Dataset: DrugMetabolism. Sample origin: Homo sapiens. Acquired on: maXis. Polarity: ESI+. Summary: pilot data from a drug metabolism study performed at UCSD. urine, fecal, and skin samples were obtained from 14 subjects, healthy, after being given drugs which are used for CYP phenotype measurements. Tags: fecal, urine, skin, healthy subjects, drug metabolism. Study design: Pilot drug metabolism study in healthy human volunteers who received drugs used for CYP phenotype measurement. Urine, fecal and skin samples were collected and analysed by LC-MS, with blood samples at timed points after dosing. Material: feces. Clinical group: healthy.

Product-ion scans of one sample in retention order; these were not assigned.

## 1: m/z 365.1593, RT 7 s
{"ions": [[131.993, 33], [151.979, 33], [187.898, 49], [224.059, 43], [243.107, 100], [246.958, 41], [254.904, 29], [256.055, 35], [277.900, 25], [294.915, 25], [332.033, 43], [346.999, 25], [363.192, 35]]}

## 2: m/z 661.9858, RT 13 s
{"ions": [[122.921, 23], [237.032, 7], [248.883, 5], [274.871, 30], [277.979, 7], [292.881, 5], [308.015, 7], [320.866, 15], [344.860, 6], [359.003, 6], [366.811, 5], [394.892, 8], [409.817, 5], [410.847, 6], [434.935, 5], [440.881, 13], [456.821, 5], [510.929, 5], [526.827, 6], [584.137, 6], [659.981, 100], [661.991, 7]]}

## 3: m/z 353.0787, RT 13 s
{"ions": [[114.889, 10], [116.887, 8], [158.995, 5], [173.032, 10], [174.941, 7], [188.951, 10], [201.933, 19], [203.053, 19], [216.014, 8], [219.028, 19], [233.073, 10], [244.783, 6], [248.969, 5], [256.979, 15], [264.075, 6], [265.071, 8], [269.919, 6], [293.048, 8], [351.053, 6], [351.177, 5], [351.217, 6], [353.076, 100]]}

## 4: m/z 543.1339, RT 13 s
{"ions": [[112.892, 15], [165.966, 11], [198.085, 6], [200.090, 6], [201.913, 6], [221.022, 6], [245.913, 6], [259.993, 8], [264.844, 6], [298.089, 7], [321.892, 6], [334.053, 6], [337.101, 8], [360.930, 8], [362.001, 10], [363.103, 11], [365.098, 61], [366.100, 13], [383.114, 8], [398.028, 8], [398.118, 9], [543.135, 100]]}

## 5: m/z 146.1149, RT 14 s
{"ions": [[84.039, 6], [84.077, 3], [84.959, 1], [85.023, 2], [86.093, 1], [87.038, 5], [88.034, 1], [90.050, 1], [97.026, 2], [99.038, 1], [100.071, 2], [101.066, 1], [102.050, 5], [112.103, 1], [128.096, 1], [129.108, 2], [129.139, 2], [130.047, 16], [130.085, 5], [132.959, 1], [146.115, 100]]}

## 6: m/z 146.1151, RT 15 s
{"ions": [[82.061, 4], [84.040, 10], [84.068, 3], [85.025, 3], [86.093, 3], [87.040, 8], [88.034, 3], [97.026, 4], [100.050, 4], [112.109, 6], [125.068, 4], [128.103, 6], [130.047, 48], [130.082, 4], [146.114, 100]]}

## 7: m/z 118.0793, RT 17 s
{"ions": [[76.974, 8], [83.044, 5], [100.069, 15], [101.055, 24], [118.082, 100]]}

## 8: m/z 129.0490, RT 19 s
{"ions": [[84.038, 12], [84.959, 5], [88.983, 6], [100.984, 6], [106.005, 4], [110.019, 8], [129.049, 100]]}

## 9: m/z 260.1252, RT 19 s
{"ions": [[96.055, 8], [110.032, 5], [130.089, 6], [144.057, 6], [146.089, 11], [154.050, 8], [160.006, 10], [165.065, 4], [168.034, 5], [178.998, 4], [188.077, 5], [200.098, 6], [200.979, 6], [214.100, 4], [218.097, 5], [225.122, 5], [226.110, 5], [242.091, 4], [243.146, 8], [244.081, 5], [244.118, 16], [260.124, 100]]}

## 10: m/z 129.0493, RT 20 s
{"ions": [[84.039, 27], [112.108, 3], [129.049, 100]]}

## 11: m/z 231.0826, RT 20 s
{"ions": [[105.031, 5], [113.077, 7], [114.083, 6], [135.037, 5], [136.934, 6], [160.964, 7], [166.086, 5], [167.084, 9], [172.062, 7], [190.958, 6], [190.984, 5], [191.026, 9], [195.028, 10], [201.984, 6], [207.966, 8], [209.061, 8], [213.096, 10], [216.112, 7], [231.081, 100]]}

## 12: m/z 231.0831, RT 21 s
{"ions": [[101.057, 5], [101.074, 7], [140.003, 6], [144.074, 5], [154.084, 6], [158.994, 9], [166.083, 10], [167.060, 7], [174.075, 6], [184.096, 13], [195.952, 6], [196.089, 7], [197.014, 13], [199.057, 6], [206.986, 10], [221.994, 7], [226.024, 7], [231.082, 100]]}

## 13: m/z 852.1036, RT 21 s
{"ions": [[201.037, 13], [229.069, 9], [231.079, 40], [233.075, 18], [265.054, 8], [298.048, 7], [387.935, 6], [400.168, 7], [437.526, 7], [439.167, 8], [484.948, 7], [548.981, 7], [558.007, 10], [574.340, 7], [591.014, 6], [603.530, 9], [617.120, 8], [630.524, 6], [644.011, 100], [645.000, 21], [668.009, 6], [733.911, 7]]}

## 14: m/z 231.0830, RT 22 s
{"ions": [[110.011, 5], [127.032, 4], [139.041, 5], [140.066, 4], [140.107, 4], [159.087, 4], [173.089, 4], [174.013, 4], [185.044, 5], [187.005, 3], [207.016, 3], [212.097, 10], [213.125, 4], [229.119, 7], [231.082, 100]]}

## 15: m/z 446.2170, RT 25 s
{"ions": [[86.090, 16], [130.087, 8], [132.100, 100], [134.098, 11], [149.060, 6], [159.020, 5], [181.043, 7], [210.082, 8], [215.138, 6], [218.884, 6], [273.080, 6], [303.126, 9], [349.076, 6], [352.941, 6], [363.034, 6], [366.119, 5], [371.150, 5], [374.101, 7], [381.128, 10], [410.125, 5], [417.932, 7], [444.025, 8]]}

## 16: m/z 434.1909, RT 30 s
{"ions": [[99.981, 10], [127.085, 7], [201.068, 8], [220.147, 9], [233.064, 7], [259.141, 11], [270.099, 7], [273.139, 7], [301.109, 9], [306.144, 9], [311.032, 7], [314.152, 9], [319.003, 14], [319.084, 10], [344.080, 8], [344.974, 8], [354.965, 11], [356.441, 7], [372.909, 7], [374.137, 9], [391.160, 9], [434.191, 100]]}

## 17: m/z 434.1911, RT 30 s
{"ions": [[110.071, 50], [135.000, 79], [189.085, 47], [208.027, 68], [222.007, 53], [237.021, 59], [263.063, 88], [274.868, 68], [282.095, 79], [292.111, 62], [298.010, 71], [315.080, 68], [315.162, 74], [324.163, 71], [326.052, 50], [346.653, 71], [374.174, 65], [392.190, 68], [394.377, 59], [418.150, 79], [418.987, 68], [432.220, 100]]}

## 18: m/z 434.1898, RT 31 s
{"ions": [[159.017, 4], [162.074, 4], [169.107, 5], [198.155, 4], [220.936, 4], [227.181, 4], [228.130, 4], [236.910, 4], [240.168, 5], [252.085, 3], [297.145, 4], [304.123, 5], [310.013, 3], [320.957, 4], [351.078, 5], [355.009, 4], [385.806, 4], [414.829, 5], [416.183, 8], [418.508, 4], [431.981, 4], [434.188, 100]]}

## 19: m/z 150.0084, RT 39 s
{"ions": [[105.033, 44], [127.019, 91], [147.997, 47], [150.012, 100]]}

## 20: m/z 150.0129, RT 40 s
{"ions": [[105.029, 100], [128.982, 24], [131.045, 37], [131.999, 89]]}

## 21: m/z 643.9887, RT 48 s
{"ions": [[300.918, 40], [333.078, 70], [337.026, 47], [337.122, 57], [343.076, 40], [354.897, 87], [399.817, 47], [407.008, 50], [433.050, 43], [451.026, 43], [455.388, 55], [488.878, 67], [498.881, 55], [529.994, 47], [537.954, 50], [556.826, 57], [563.416, 65], [574.384, 50], [592.238, 57], [602.014, 100], [641.000, 62], [641.504, 47]]}

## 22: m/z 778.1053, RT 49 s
{"ions": [[157.042, 6], [157.081, 100], [158.083, 15], [421.507, 12], [435.000, 6], [435.533, 7], [436.903, 11], [462.786, 6], [466.774, 7], [551.290, 5], [556.788, 9], [577.527, 6], [622.025, 5], [643.999, 9], [673.416, 5], [675.822, 9], [705.956, 6], [725.756, 7]]}

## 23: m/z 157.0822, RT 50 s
{"ions": [[74.926, 12], [106.989, 21], [113.055, 11], [116.969, 6], [119.031, 5], [128.015, 7], [128.945, 10], [129.085, 8], [132.988, 6], [133.968, 8], [134.064, 8], [145.980, 6], [157.082, 100]]}

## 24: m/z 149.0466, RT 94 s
{"ions": [[105.027, 100], [132.002, 15], [137.012, 25]]}

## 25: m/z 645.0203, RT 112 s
{"ions": [[290.012, 45], [310.010, 30], [328.859, 38], [329.008, 35], [337.093, 36], [410.009, 24], [434.871, 33], [466.535, 50], [472.780, 24], [497.961, 53], [526.974, 29], [537.893, 26], [544.277, 29], [577.763, 39], [580.953, 41], [583.979, 33], [591.891, 32], [598.823, 30], [602.008, 26], [604.011, 32], [640.758, 30], [645.013, 100]]}

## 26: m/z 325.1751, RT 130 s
{"ions": [[149.058, 6], [157.122, 5], [158.906, 4], [180.089, 4], [189.098, 4], [206.953, 3], [207.112, 30], [220.116, 8], [221.106, 4], [250.104, 3], [251.929, 7], [269.922, 5], [284.964, 6], [285.064, 3], [285.102, 5], [299.079, 4], [304.137, 4], [304.892, 4], [314.165, 5], [323.049, 3], [323.149, 3], [325.175, 100]]}

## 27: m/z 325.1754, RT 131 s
{"ions": [[86.092, 4], [110.068, 8], [130.066, 4], [147.107, 6], [149.055, 5], [170.088, 5], [175.069, 4], [189.114, 4], [208.119, 7], [221.046, 6], [232.102, 5], [265.109, 5], [267.011, 5], [268.944, 4], [277.063, 5], [291.170, 7], [299.982, 5], [303.027, 4], [313.186, 5], [318.149, 4], [325.175, 100]]}

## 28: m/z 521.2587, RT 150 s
{"ions": [[208.050, 4], [224.035, 3], [225.108, 3], [241.109, 3], [251.095, 3], [261.055, 3], [263.082, 5], [320.851, 3], [340.838, 3], [380.172, 3], [383.193, 3], [413.990, 3], [425.961, 3], [441.096, 3], [445.085, 4], [459.276, 3], [468.102, 3], [472.957, 4], [475.238, 3], [518.801, 4], [519.196, 4], [521.255, 100]]}

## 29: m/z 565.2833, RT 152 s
{"ions": [[213.042, 2], [257.059, 2], [265.062, 1], [322.096, 2], [337.104, 10], [338.109, 3], [355.173, 2], [357.241, 1], [369.041, 2], [391.025, 1], [391.170, 1], [407.064, 2], [407.499, 1], [412.292, 1], [444.679, 2], [462.974, 1], [498.136, 2], [511.146, 2], [527.159, 7], [563.133, 9], [563.223, 6], [565.282, 100]]}

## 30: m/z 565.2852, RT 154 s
{"ions": [[233.076, 6], [240.124, 6], [246.104, 8], [249.085, 7], [256.920, 7], [280.142, 7], [283.077, 8], [284.108, 7], [289.065, 8], [328.997, 6], [337.105, 25], [338.106, 8], [340.004, 6], [405.188, 7], [494.159, 6], [502.406, 10], [503.310, 8], [511.053, 7], [523.111, 7], [563.140, 9], [563.193, 7], [565.283, 100]]}
